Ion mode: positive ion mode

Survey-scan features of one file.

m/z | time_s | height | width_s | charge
295.124 | 215 | 2.2e1 | 4 | -
607.592 | 216 | 6.7e1 | 3 | -
681.053 | 216 | 3.6e1 | 3 | -
609.097 | 216 | 3.0e1 | 3 | -
614.122 | 217 | 4.1e1 | 4 | -
611.107 | 217 | 1.3e1 | 5 | -
634.039 | 217 | 4.8e1 | 3 | -
318.025 | 217 | 2.4e1 | 3 | -
544.014 | 217 | 1.3e1 | 3 | -
141.952 | 218 | 3.6e1 | 8 | -
694.074 | 218 | 1.4e1 | 3 | -
141.957 | 218 | 4.0e1 | 9 | -
436.163 | 218 | 3.1e1 | 10 | -
186.954 | 218 | 2.9e1 | 8 | -
130.157 | 219 | 1.6e1 | 5 | -
177.051 | 219 | 7.3e1 | 4 | -
727.188 | 220 | 2.7e1 | 3 | -
449.099 | 220 | 5.3e1 | 3 | 1
111.982 | 221 | 1.4e1 | 6 | -
112.961 | 221 | 1.1e1 | 3 | -
157.996 | 221 | 1.1e1 | 5 | -
147.040 | 222 | 1.7e1 | 4 | -
112.010 | 222 | 1.1e1 | 4 | -
130.964 | 223 | 5.2e1 | 24 | -
111.018 | 223 | 2.8e1 | 19 | -
114.969 | 223 | 1.4e1 | 7 | -
113.962 | 224 | 5.3e1 | 16 | -
406.163 | 224 | 2.6e1 | 3 | -
743.181 | 224 | 2.2e1 | 2 | -
128.948 | 224 | 5.4e1 | 33 | -
727.171 | 225 | 1.2e1 | 5 | -
141.957 | 226 | 3.6e1 | 18 | -
245.179 | 226 | 2.1e1 | 4 | -
186.955 | 227 | 3.1e1 | 9 | -
597.138 | 228 | 4.2e1 | 3 | -
629.115 | 228 | 1.4e1 | 3 | -
407.148 | 228 | 1.2e1 | 6 | -
680.050 | 228 | 5.2e1 | 5 | -
608.590 | 228 | 2.8e1 | 2 | 2
338.540 | 228 | 2.7e1 | 6 | -
724.042 | 228 | 1.7e1 | 2 | -
1162.274 | 229 | 4.5e1 | 2 | -
318.193 | 229 | 1.1e1 | 3 | -
338.540 | 230 | 2.7e1 | 6 | -
157.996 | 230 | 1.6e1 | 10 | -
727.186 | 230 | 6.4e1 | 3 | -
608.093 | 231 | 3.9e1 | 4 | -
607.113 | 231 | 1.2e1 | 3 | -
1215.186 | 232 | 4.9e1 | 5 | -
422.150 | 233 | 6.0e1 | 3 | -
600.091 | 233 | 3.5e1 | 3 | -
601.077 | 233 | 2.4e1 | 4 | -
111.013 | 233 | 1.7e1 | 4 | -
1130.269 | 233 | 4.6e1 | 3 | -
591.600 | 233 | 3.2e1 | 3 | -
588.122 | 233 | 3.0e1 | 4 | -
111.984 | 234 | 1.2e1 | 11 | -
635.123 | 235 | 1.7e1 | 5 | -
724.069 | 235 | 1.6e1 | 4 | -
644.127 | 235 | 5.9e1 | 4 | -
209.148 | 235 | 5.5e1 | 3 | -
627.137 | 235 | 3.8e1 | 4 | -
625.149 | 235 | 2.1e1 | 5 | -
333.030 | 236 | 2.7e1 | 4 | -
662.060 | 236 | 1.4e1 | 5 | -
443.118 | 236 | 1.1e1 | 3 | -
545.033 | 236 | 2.6e1 | 3 | -
447.079 | 236 | 2.5e1 | 3 | -
515.129 | 237 | 5.6e1 | 3 | 1
112.009 | 237 | 1.3e1 | 3 | -
787.183 | 237 | 2.9e1 | 3 | -
757.201 | 238 | 4.1e1 | 3 | -
758.194 | 238 | 1.5e1 | 4 | -
422.151 | 239 | 6.3e1 | 2 | -
291.167 | 239 | 4.3e1 | 4 | -
582.146 | 239 | 3.6e1 | 4 | -
112.012 | 239 | 2.0e1 | 4 | -
110.014 | 239 | 1.1e1 | 8 | -
111.017 | 240 | 2.9e1 | 10 | -
431.997 | 241 | 3.6e1 | 3 | -
433.991 | 241 | 1.8e1 | 5 | -
353.041 | 242 | 5.1e1 | 6 | -
272.107 | 242 | 4.1e1 | 3 | -
653.285 | 242 | 2.9e1 | 2 | -
436.971 | 242 | 1.4e1 | 4 | -
652.795 | 243 | 4.3e1 | 3 | -
155.065 | 243 | 1.8e1 | 4 | -
309.048 | 243 | 1.4e1 | 3 | -
117.935 | 243 | 1.4e1 | 5 | -
618.053 | 244 | 3.6e1 | 3 | -
588.108 | 244 | 1.8e1 | 3 | -
114.969 | 244 | 1.3e1 | 10 | -
677.107 | 245 | 2.4e1 | 2 | -
787.211 | 246 | 4.2e1 | 3 | -
293.063 | 246 | 3.7e1 | 3 | -
612.152 | 247 | 5.0e1 | 3 | -
610.252 | 247 | 2.5e1 | 7 | -
481.095 | 247 | 2.2e1 | 3 | -
151.036 | 248 | 4.6e1 | 3 | -
113.963 | 248 | 4.5e1 | 13 | -
471.081 | 248 | 4.2e1 | 3 | -
111.984 | 248 | 1.2e1 | 3 | -
310.033 | 249 | 2.8e1 | 5 | -
618.051 | 250 | 6.9e1 | 2 | -
619.061 | 250 | 5.7e1 | 4 | -
603.099 | 250 | 2.2e1 | 5 | -
1748.330 | 250 | 1.4e1 | 3 | -
1129.265 | 250 | 6.0e1 | 4 | -
664.060 | 250 | 5.4e1 | 4 | -
1151.245 | 250 | 5.3e1 | 2 | -
591.592 | 250 | 3.1e1 | 3 | -
1152.265 | 250 | 2.7e1 | 3 | -
568.499 | 250 | 1.9e1 | 3 | -
667.068 | 250 | 1.8e1 | 3 | -
957.124 | 250 | 1.2e1 | 3 | -
659.061 | 250 | 1.1e1 | 4 | -
1183.195 | 251 | 5.1e1 | 4 | -
181.047 | 252 | 4.7e1 | 4 | -
612.136 | 253 | 1.7e1 | 4 | -
111.985 | 253 | 1.2e1 | 5 | -
596.150 | 253 | 7.2e1 | 3 | -
111.981 | 254 | 1.5e1 | 7 | -
634.214 | 254 | 1.5e1 | 3 | -
112.011 | 254 | 1.5e1 | 7 | -
110.016 | 254 | 1.3e1 | 12 | -
757.196 | 254 | 3.7e1 | 4 | -
141.959 | 254 | 3.3e1 | 7 | -
128.951 | 256 | 4.5e1 | 6 | -
611.152 | 256 | 4.3e1 | 4 | -
653.074 | 257 | 2.4e1 | 3 | -
341.133 | 257 | 1.6e1 | 3 | -
1245.228 | 257 | 3.7e1 | 3 | -
650.059 | 258 | 3.9e1 | 4 | -
1189.288 | 258 | 2.5e1 | 3 | -
435.121 | 258 | 2.4e1 | 3 | -
648.571 | 258 | 2.2e1 | 4 | -
112.015 | 258 | 1.1e1 | 5 | -
536.209 | 259 | 1.6e1 | 5 | -
113.964 | 262 | 5.3e1 | 6 | -
593.126 | 262 | 1.7e1 | 3 | -
612.148 | 262 | 1.3e1 | 8 | -
112.953 | 262 | 1.2e1 | 4 | -
110.014 | 262 | 1.1e1 | 9 | -
741.182 | 262 | 2.3e1 | 3 | -
145.928 | 262 | 1.2e1 | 8 | -
197.077 | 263 | 5.9e1 | 3 | -
105.032 | 263 | 4.6e1 | 3 | -
406.043 | 263 | 3.5e1 | 4 | -
760.973 | 263 | 1.8e1 | 6 | -
158.002 | 263 | 1.1e1 | 4 | -
756.160 | 264 | 4.5e1 | 4 | -
147.041 | 264 | 2.1e1 | 2 | -
111.978 | 264 | 1.6e1 | 8 | -
771.200 | 264 | 4.1e1 | 3 | -
664.063 | 264 | 3.6e1 | 4 | -
809.163 | 265 | 5.1e1 | 4 | -
803.165 | 265 | 1.5e1 | 5 | -
801.165 | 265 | 5.3e1 | 3 | -
629.169 | 265 | 4.7e1 | 4 | -
802.179 | 265 | 2.6e1 | 3 | -
1574.375 | 265 | 2.5e1 | 3 | -
1249.315 | 265 | 2.3e1 | 3 | -
786.202 | 266 | 2.9e1 | 3 | -
663.115 | 266 | 1.9e1 | 4 | -
626.727 | 266 | 3.3e1 | 5 | -
577.135 | 266 | 2.1e1 | 6 | -
821.187 | 266 | 1.4e1 | 4 | -
112.958 | 267 | 1.4e1 | 5 | -
171.991 | 268 | 1.2e1 | 3 | -
579.154 | 268 | 4.5e1 | 8 | 1
611.149 | 269 | 3.6e1 | 21 | -
496.213 | 269 | 3.4e1 | 3 | -
611.139 | 269 | 3.3e1 | 7 | 1
155.033 | 269 | 1.3e1 | 4 | -
736.721 | 270 | 1.4e1 | 4 | -
801.208 | 271 | 5.9e1 | 4 | -
577.144 | 271 | 3.0e1 | 4 | -
653.110 | 272 | 6.7e1 | 4 | -
715.125 | 272 | 5.8e1 | 3 | -
682.119 | 272 | 3.6e1 | 2 | -
186.951 | 273 | 3.2e1 | 12 | -
141.958 | 273 | 4.4e1 | 15 | -
115.964 | 273 | 1.5e1 | 5 | -
186.954 | 274 | 3.7e1 | 14 | -
496.208 | 274 | 3.0e1 | 3 | -
758.196 | 274 | 2.1e1 | 5 | -
757.173 | 275 | 6.2e1 | 3 | -
112.011 | 276 | 2.0e1 | 17 | -
110.015 | 276 | 1.9e1 | 7 | -
113.962 | 277 | 6.3e1 | 26 | -
141.954 | 277 | 3.6e1 | 8 | -
112.955 | 277 | 1.6e1 | 10 | -
363.125 | 278 | 1.5e1 | 3 | -
369.107 | 279 | 2.1e1 | 5 | -
554.216 | 279 | 1.9e1 | 5 | -
114.967 | 279 | 1.5e1 | 5 | -
669.143 | 279 | 6.7e1 | 3 | -
543.171 | 280 | 7.6e1 | 2 | -
137.055 | 280 | 2.7e1 | 5 | -
359.135 | 280 | 1.8e1 | 3 | -
